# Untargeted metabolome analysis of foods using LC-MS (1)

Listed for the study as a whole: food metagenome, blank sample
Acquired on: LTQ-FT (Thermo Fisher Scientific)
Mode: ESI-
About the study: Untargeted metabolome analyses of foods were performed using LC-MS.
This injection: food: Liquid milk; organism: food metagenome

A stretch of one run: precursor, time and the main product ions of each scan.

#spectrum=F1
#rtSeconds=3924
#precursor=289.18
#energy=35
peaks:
271.2909; 100
//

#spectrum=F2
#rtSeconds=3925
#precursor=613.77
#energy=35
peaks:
215.0528; 24 | 439.9617; 52
468.0265; 17 | 478.2996; 77
494.3312; 65 | 499.1539; 21
501.4034; 21 | 509.8625; 24
523.4219; 46 | 524.4766; 28
529.5574; 17 | 556.0380; 24
567.8691; 24 | 569.7327; 18
577.2169; 100 | 594.9794; 74
596.0510; 84 | 599.9452; 24
//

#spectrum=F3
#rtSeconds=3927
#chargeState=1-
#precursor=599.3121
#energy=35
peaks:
223.0226; 5 | 241.1015; 27
283.3132; 100 | 315.1017; 37
419.2886; 32 | 581.9679; 4
//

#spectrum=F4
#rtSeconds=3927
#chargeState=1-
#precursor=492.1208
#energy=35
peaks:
445.4052; 11 | 454.2037; 42
455.2564; 24 | 456.2206; 100
//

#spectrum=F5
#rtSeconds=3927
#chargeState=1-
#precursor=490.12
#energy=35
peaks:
452.2090; 5 | 454.2207; 100
471.9291; 5
//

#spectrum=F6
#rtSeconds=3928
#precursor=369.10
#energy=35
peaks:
323.1929; 100 | 351.0773; 24
//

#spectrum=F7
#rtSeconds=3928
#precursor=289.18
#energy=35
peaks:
271.2448; 100 | 273.3317; 5
//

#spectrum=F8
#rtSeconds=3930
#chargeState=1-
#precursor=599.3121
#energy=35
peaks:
222.8920; 5 | 241.1271; 50
315.1664; 66 | 328.8458; 7
419.3240; 100 | 420.4833; 6
437.4644; 6 | 480.0317; 7
527.1785; 9 | 553.3679; 6
555.2188; 5 | 556.3771; 9
580.5170; 6 | 582.3661; 5
//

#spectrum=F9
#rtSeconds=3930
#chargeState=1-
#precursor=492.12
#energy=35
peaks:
445.4629; 15 | 454.2337; 36
455.2405; 27 | 456.3051; 100
//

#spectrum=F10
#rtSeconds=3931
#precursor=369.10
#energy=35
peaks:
323.1901; 100 | 325.0943; 5
333.1588; 4 | 351.3169; 14
//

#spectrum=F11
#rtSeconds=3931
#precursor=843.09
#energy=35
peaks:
409.1517; 87 | 512.1891; 48
586.3745; 47 | 741.0025; 59
742.0050; 93 | 798.2269; 100
804.1295; 67 | 806.5751; 51
824.4702; 26
//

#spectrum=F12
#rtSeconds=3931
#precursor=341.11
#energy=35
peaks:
179.0608; 5 | 183.0131; 4
262.0869; 5 | 267.1196; 5
297.0584; 19 | 298.3011; 5
305.2935; 8 | 322.7387; 28
323.3795; 100 | 325.1578; 24
//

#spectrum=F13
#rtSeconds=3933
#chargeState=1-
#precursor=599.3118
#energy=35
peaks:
185.9463; 9 | 223.0564; 15
240.9666; 90 | 241.7896; 6
315.1687; 67 | 333.2960; 8
419.2811; 100 | 437.4818; 6
539.3190; 7 | 543.6633; 5
545.4470; 8 | 553.2358; 6
559.0540; 7 | 563.0701; 4
581.0667; 25 | 581.7100; 20
//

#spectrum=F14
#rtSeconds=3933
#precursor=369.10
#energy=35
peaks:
323.1196; 100 | 325.1898; 8
350.2991; 8 | 351.2953; 18
//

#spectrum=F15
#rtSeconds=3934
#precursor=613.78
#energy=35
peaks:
179.2185; 35 | 427.2969; 86
449.0413; 72 | 460.3907; 24
517.3320; 33 | 523.1066; 20
528.6776; 18 | 539.0787; 21
555.7966; 45 | 569.3798; 39
570.8489; 39 | 574.6882; 55
577.3555; 22 | 581.1442; 62
587.6289; 62 | 595.0478; 100
596.7309; 81 | 602.7869; 19
//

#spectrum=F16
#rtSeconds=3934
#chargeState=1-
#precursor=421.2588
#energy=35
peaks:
122.8559; 12 | 164.9898; 6
169.1145; 8 | 242.1469; 7
302.9359; 7 | 325.2775; 31
333.2469; 9 | 341.1682; 13
348.1330; 11 | 355.3438; 9
357.0412; 12 | 357.6962; 7
375.1795; 26 | 377.2285; 33
378.2693; 12 | 384.0818; 34
385.2356; 20 | 386.3286; 100
//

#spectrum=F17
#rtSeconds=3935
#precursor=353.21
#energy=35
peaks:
227.2287; 4 | 259.1662; 13
273.8141; 6 | 283.3061; 5
309.2346; 9 | 317.0898; 10
335.2899; 100 | 337.3739; 12
//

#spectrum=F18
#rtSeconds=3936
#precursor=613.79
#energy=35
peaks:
294.9991; 15 | 299.2709; 24
423.5065; 27 | 465.4749; 25
471.7042; 17 | 487.5530; 15
498.7613; 23 | 521.9720; 18
553.9976; 28 | 567.2618; 20
568.4258; 95 | 570.0361; 28
575.0912; 24 | 576.0408; 19
595.2328; 100 | 596.2896; 46
597.7170; 22 | 604.2148; 15
//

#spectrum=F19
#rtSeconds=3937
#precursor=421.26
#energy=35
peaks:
126.9499; 12 | 270.9535; 9
281.1228; 7 | 311.1335; 13
325.3804; 42 | 331.1628; 13
335.1128; 11 | 341.3064; 13
347.1335; 7 | 357.1674; 36
361.1234; 26 | 375.0859; 66
377.2234; 9 | 383.0771; 9
386.1221; 100 | 387.9868; 9
403.2138; 38 | 404.0792; 62
//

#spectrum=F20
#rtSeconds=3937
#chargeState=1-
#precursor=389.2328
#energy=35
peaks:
199.1646; 11 | 233.1421; 21
247.0361; 25 | 259.2110; 14
261.1585; 18 | 302.9518; 19
305.1883; 12 | 315.0754; 18
329.2592; 21 | 331.1115; 15
343.4177; 18 | 346.8712; 14
348.0616; 26 | 353.3382; 75
354.1071; 12 | 357.2256; 15
370.6646; 40 | 371.4428; 100
//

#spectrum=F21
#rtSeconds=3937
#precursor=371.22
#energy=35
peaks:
312.9106; 5 | 325.0443; 22
327.2319; 8 | 335.2833; 16
336.1992; 5 | 353.3148; 100
354.0382; 6 | 355.2726; 10
361.8694; 8
//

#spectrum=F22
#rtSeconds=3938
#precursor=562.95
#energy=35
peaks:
294.3046; 56 | 340.1360; 37
344.1115; 29 | 357.2040; 25
421.2877; 35 | 427.4258; 70
446.9361; 84 | 448.3862; 100
466.2456; 33 | 467.3416; 38
499.3399; 27 | 506.2939; 31
516.5532; 61 | 517.5200; 47
526.9788; 68 | 542.3057; 31
544.6946; 25 | 545.5790; 90
//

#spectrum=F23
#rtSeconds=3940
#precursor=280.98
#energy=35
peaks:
196.2399; 6 | 219.1854; 6
234.9603; 23 | 237.1493; 41
238.1870; 5 | 245.1129; 9
245.9470; 5 | 263.0932; 100
265.1231; 23
//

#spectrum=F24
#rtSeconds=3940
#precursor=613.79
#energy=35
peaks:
206.9095; 21 | 254.7605; 22
304.1140; 13 | 473.5527; 41
479.2849; 34 | 523.1686; 33
527.0180; 21 | 550.1747; 36
555.9951; 37 | 567.7296; 18
571.9629; 29 | 575.3755; 60
577.7071; 21 | 581.5269; 37
590.3146; 24 | 594.8389; 100
595.5716; 56 | 598.9915; 14
//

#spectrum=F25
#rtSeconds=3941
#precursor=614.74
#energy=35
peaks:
343.2155; 31 | 357.2185; 48
469.0897; 39 | 473.1542; 42
511.2504; 74 | 527.4490; 27
530.9370; 58 | 536.6287; 54
540.9730; 50 | 546.1982; 47
560.6485; 49 | 568.2900; 28
570.3394; 64 | 576.5566; 100
578.8962; 42 | 586.5703; 40
594.8898; 32 | 596.4821; 34
//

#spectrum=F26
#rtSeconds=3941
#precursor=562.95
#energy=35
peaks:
286.9014; 39 | 293.2631; 22
442.0431; 44 | 449.0931; 61
466.3104; 28 | 477.2978; 28
487.1602; 28 | 494.3963; 23
502.4458; 32 | 504.6065; 33
516.2823; 28 | 519.0846; 32
523.8453; 40 | 525.3596; 22
526.2487; 100 | 544.0938; 60
544.8290; 51 | 545.9560; 41
//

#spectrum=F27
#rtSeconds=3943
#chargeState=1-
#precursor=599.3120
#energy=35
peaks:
240.9862; 63 | 283.2527; 100
284.3111; 26 | 315.0640; 73
316.2698; 7 | 419.3984; 54
420.3409; 21 | 538.0779; 4
564.2234; 4 | 590.6628; 8
//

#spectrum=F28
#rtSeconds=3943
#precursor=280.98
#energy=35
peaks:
110.9135; 6 | 131.1584; 8
154.1314; 5 | 160.8497; 6
183.0167; 6 | 197.0227; 35
204.8285; 7 | 207.9604; 8
209.1470; 7 | 210.1855; 14
213.0441; 7 | 234.9872; 40
237.0670; 39 | 239.2162; 8
244.9892; 24 | 251.0856; 8
263.1661; 100 | 265.1460; 54
//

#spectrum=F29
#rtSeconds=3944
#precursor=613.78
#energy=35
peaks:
245.9427; 21 | 281.0909; 46
298.3220; 69 | 347.1781; 13
365.1619; 45 | 451.3041; 19
534.4754; 11 | 537.3880; 21
545.4380; 31 | 548.0161; 24
557.0866; 25 | 566.6840; 69
567.6927; 37 | 570.0180; 13
576.1400; 11 | 577.9915; 23
582.5061; 90 | 595.5107; 100
//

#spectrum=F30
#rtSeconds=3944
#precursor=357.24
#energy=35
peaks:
311.1133; 4 | 313.2733; 5
321.3233; 5 | 339.2240; 100
341.2552; 13
//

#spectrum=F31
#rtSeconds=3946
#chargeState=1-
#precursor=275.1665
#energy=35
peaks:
257.2650; 100
//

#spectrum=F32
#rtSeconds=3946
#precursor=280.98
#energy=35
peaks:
126.9968; 5 | 183.1521; 10
204.8215; 8 | 223.0629; 4
235.0444; 52 | 237.1851; 58
239.2802; 12 | 244.9919; 6
250.1479; 5 | 253.2508; 8
263.1112; 100 | 263.8398; 6
264.9788; 48
//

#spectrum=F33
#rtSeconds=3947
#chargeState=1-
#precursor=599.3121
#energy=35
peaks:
223.1554; 5 | 241.1056; 37
242.0782; 6 | 283.3021; 100
284.2454; 38 | 315.2296; 42
419.2983; 54 | 420.3341; 22
557.2238; 4 | 561.7974; 7
564.0116; 4 | 581.5577; 8
//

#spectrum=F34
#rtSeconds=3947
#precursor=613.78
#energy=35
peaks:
275.2154; 70 | 333.0926; 62
333.9352; 17 | 350.9208; 50
358.7823; 31 | 400.8690; 43
515.2067; 32 | 524.1947; 64
530.0657; 31 | 541.1389; 27
549.5414; 20 | 567.3998; 27
568.3369; 100 | 577.6892; 26
586.7797; 85 | 595.1726; 54
596.0928; 45 | 598.6257; 27
//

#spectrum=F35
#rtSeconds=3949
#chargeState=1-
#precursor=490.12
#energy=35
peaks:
454.2617; 100
//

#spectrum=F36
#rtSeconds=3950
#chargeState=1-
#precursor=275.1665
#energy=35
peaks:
257.1605; 100
//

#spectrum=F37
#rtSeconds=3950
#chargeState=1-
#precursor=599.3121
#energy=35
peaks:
241.0138; 38 | 283.3022; 100
284.2438; 31 | 315.1568; 53
316.2057; 5 | 419.2780; 57
420.3438; 26 | 564.0299; 5
//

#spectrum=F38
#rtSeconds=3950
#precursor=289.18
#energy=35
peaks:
271.1931; 100
//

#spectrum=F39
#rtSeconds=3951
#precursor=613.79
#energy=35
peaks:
170.8835; 26 | 410.2749; 25
476.4498; 72 | 481.1959; 25
509.0256; 87 | 516.2045; 21
533.1140; 20 | 539.9461; 53
540.8950; 22 | 544.8839; 53
545.8462; 25 | 567.2652; 17
569.3864; 100 | 571.1042; 26
577.3279; 19 | 586.3852; 26
590.3669; 32 | 597.4036; 32
//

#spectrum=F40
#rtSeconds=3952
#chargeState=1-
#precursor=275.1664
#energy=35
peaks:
257.1783; 100
//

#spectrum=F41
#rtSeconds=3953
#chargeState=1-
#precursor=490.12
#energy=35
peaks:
452.3387; 4 | 454.2242; 100
//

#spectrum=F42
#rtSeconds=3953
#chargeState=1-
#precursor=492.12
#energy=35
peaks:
445.5048; 18 | 446.3076; 8
454.2620; 38 | 455.3989; 24
456.2468; 100 | 473.7331; 6
//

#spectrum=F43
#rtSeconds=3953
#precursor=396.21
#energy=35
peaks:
196.0187; 7 | 199.1338; 100
378.2151; 5
//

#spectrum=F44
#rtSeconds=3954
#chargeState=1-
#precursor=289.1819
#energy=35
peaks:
271.2394; 100
//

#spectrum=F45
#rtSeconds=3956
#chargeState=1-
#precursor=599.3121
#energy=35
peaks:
223.1935; 12 | 241.0566; 86
315.1732; 100 | 333.1335; 8
419.2972; 72 | 437.3610; 11
457.2832; 8 | 512.3206; 5
525.1749; 9 | 553.1889; 14
555.8045; 5 | 581.4644; 10
//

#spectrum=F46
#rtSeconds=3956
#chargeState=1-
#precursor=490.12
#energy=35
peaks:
452.1966; 4 | 454.2482; 100
472.2303; 5
//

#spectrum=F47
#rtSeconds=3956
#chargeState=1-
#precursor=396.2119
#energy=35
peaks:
195.9950; 6 | 199.2003; 100
//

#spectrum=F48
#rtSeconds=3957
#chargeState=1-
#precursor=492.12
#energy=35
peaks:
445.2774; 7 | 445.9948; 4
454.2963; 42 | 455.3820; 22
456.2754; 100
//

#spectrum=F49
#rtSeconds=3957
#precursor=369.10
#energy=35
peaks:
323.2140; 100 | 350.4293; 8
351.2704; 17
//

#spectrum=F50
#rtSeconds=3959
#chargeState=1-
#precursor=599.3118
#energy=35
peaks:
241.1106; 55 | 314.1219; 4
315.1678; 74 | 419.3165; 100
437.2883; 6 | 553.0849; 9
581.3389; 12 | 583.9813; 5
//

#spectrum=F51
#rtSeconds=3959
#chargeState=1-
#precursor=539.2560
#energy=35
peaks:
241.0279; 4 | 377.3781; 58
419.3975; 12 | 503.1570; 7
521.3095; 100
//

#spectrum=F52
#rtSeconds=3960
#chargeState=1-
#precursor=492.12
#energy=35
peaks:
445.4646; 11 | 454.2059; 50
455.4143; 31 | 456.2498; 100
//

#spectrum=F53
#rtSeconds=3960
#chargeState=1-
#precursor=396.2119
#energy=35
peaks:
196.1437; 4 | 199.1810; 100
358.0304; 5
//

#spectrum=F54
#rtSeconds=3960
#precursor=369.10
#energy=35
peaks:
323.1072; 100 | 332.9584; 4
350.3768; 10 | 351.2942; 17
//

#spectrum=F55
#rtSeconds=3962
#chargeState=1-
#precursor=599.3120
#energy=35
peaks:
241.0927; 34 | 283.3006; 100
315.1747; 28 | 419.3644; 38
581.6094; 11
//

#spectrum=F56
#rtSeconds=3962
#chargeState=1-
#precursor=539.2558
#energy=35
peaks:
241.0292; 15 | 377.3232; 84
419.3696; 13 | 493.3663; 6
503.1771; 13 | 521.2818; 100
//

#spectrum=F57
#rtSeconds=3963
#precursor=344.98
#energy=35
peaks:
281.0504; 100 | 283.1765; 5
301.0273; 4 | 309.1914; 5
326.2100; 4 | 327.2268; 49
//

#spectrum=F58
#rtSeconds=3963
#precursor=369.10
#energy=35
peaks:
323.2121; 100 | 325.1198; 7
333.3083; 6 | 351.2313; 17
//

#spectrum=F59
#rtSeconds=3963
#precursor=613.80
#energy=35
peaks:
222.8948; 48 | 311.0395; 16
327.2045; 19 | 364.1769; 50
367.0747; 16 | 378.0853; 20
451.2930; 17 | 495.2925; 68
511.8453; 13 | 526.0391; 23
538.7725; 61 | 541.2520; 30
546.2237; 15 | 577.3214; 94
585.0129; 23 | 595.1885; 42
596.3588; 100 | 596.9682; 39
//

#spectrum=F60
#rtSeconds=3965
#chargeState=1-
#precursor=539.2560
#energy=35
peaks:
240.9924; 5 | 359.4005; 4
377.3797; 79 | 419.3962; 32
493.2079; 6 | 503.1348; 6
521.3480; 100
//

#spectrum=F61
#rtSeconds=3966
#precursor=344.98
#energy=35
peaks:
281.0218; 100 | 283.1138; 6
309.2762; 6 | 311.3159; 4
327.3304; 70
//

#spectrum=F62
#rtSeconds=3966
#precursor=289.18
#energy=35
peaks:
271.2391; 100
//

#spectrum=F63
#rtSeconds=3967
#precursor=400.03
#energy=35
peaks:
364.1628; 100 | 382.1811; 4
//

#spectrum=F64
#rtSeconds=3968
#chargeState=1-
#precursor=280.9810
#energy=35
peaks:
131.0627; 6 | 135.0959; 5
179.0870; 9 | 209.0974; 5
209.8868; 5 | 221.1407; 9
222.9703; 17 | 235.0487; 22
236.1039; 7 | 237.0488; 56
239.2975; 17 | 244.7958; 31
252.0754; 7 | 263.1873; 100
265.1166; 29
//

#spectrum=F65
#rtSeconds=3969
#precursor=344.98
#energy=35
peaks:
281.0743; 100 | 309.2459; 10
327.3157; 30
//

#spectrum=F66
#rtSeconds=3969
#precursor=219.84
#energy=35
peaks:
74.9306; 35 | 147.1140; 46
160.8942; 54 | 162.9864; 45
173.8526; 11 | 175.1217; 11
176.0406; 40 | 177.1636; 13
177.8501; 16 | 184.0494; 100
191.2346; 99 | 204.1625; 10
204.8724; 92
//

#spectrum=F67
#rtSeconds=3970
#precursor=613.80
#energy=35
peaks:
232.7457; 20 | 310.9986; 35
331.3865; 18 | 424.2195; 19
425.1387; 18 | 452.8185; 41
517.3394; 61 | 538.1219; 40
541.0333; 88 | 545.8126; 54
556.1157; 33 | 556.9612; 19
569.1885; 42 | 572.0979; 48
577.5044; 67 | 586.6810; 39
595.4267; 100 | 596.4715; 26
//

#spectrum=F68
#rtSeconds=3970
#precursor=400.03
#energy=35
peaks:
364.1568; 100
//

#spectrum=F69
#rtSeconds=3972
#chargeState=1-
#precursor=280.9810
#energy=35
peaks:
184.9997; 5 | 186.8176; 5
209.0064; 5 | 219.0722; 5
221.1180; 6 | 223.2453; 12
224.1463; 5 | 235.0201; 19
237.0762; 47 | 244.7963; 10
263.0555; 100 | 265.1350; 28
//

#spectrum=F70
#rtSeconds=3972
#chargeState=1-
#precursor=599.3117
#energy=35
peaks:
241.0679; 50 | 241.9613; 6
315.2021; 69 | 316.2084; 8
366.2055; 4 | 419.3482; 100
420.4028; 18 | 437.2102; 8
499.6931; 11 | 556.9314; 11
564.1686; 8 | 572.4802; 4
582.2473; 11 | 584.8655; 6
//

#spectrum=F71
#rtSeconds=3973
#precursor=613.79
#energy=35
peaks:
237.2420; 82 | 303.0372; 10
306.9907; 32 | 335.1436; 50
345.0303; 65 | 456.3459; 17
482.2582; 66 | 499.3592; 40
509.0402; 21 | 517.3704; 28
545.4116; 100 | 567.0701; 62
577.1469; 63 | 588.8641; 61
595.3353; 34 | 596.0109; 44
604.1688; 50 | 608.9636; 23
//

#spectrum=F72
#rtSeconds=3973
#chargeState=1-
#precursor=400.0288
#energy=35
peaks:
364.1546; 100 | 382.2653; 6
//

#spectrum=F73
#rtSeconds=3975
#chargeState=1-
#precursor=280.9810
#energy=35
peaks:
125.1101; 6 | 184.8975; 4
192.7992; 5 | 209.1594; 5
210.0679; 4 | 235.0445; 26
236.8571; 55 | 239.0866; 8
245.3039; 5 | 263.0474; 100
265.2139; 51 | 266.2659; 4
//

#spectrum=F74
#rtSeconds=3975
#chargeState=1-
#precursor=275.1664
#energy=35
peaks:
257.1557; 100
//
